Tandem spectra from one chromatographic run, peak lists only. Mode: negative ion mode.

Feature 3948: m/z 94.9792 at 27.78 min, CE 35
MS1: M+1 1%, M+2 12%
94.9792,75%
76.9686,100%

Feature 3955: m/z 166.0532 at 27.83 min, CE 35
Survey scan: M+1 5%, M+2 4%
166.0531,100%
80.9637,3%
79.9559,34%
68.9943,4%

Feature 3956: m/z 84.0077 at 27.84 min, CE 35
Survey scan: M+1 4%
78.8658,100%
73.6951,92%
64.4436,93%
53.8886,85%

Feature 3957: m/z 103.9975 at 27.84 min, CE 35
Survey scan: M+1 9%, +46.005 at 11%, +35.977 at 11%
103.9976,6%
86.2458,5%
60.0077,100%

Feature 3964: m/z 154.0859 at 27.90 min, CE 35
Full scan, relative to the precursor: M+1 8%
154.0859,100%
127.0247,14%
85.0029,15%
64.0780,7%

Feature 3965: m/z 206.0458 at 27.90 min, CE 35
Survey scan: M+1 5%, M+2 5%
166.0531,100%
79.9560,6%

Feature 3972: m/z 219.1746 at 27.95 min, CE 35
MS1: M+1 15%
219.2705,1%
219.2472,1%
219.2205,1%
219.1747,100%
219.1397,2%
219.1153,1%
219.0919,1%

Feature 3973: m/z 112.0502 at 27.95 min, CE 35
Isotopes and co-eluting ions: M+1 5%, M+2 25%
112.0504,100%
83.0045,6%
78.0867,5%
68.9943,61%
58.9195,5%

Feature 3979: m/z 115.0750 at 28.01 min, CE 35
115.0751,43%
71.0490,13%
71.0124,100%
68.9945,9%
60.9077,5%

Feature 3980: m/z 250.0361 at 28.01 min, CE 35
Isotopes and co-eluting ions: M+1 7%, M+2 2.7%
166.0532,100%

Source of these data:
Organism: Mus musculus
MS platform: Thermo Q Exactive Orbitrap
Study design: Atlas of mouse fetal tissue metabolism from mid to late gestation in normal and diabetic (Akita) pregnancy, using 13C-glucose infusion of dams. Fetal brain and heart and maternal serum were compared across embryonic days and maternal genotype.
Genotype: wild type dam
Material: fetal brain
Time: embryonic day 15
Health: normal pregnancy (euglycemic)
Treatment: 13C-glucose infusion of dam for 3 hours
Study: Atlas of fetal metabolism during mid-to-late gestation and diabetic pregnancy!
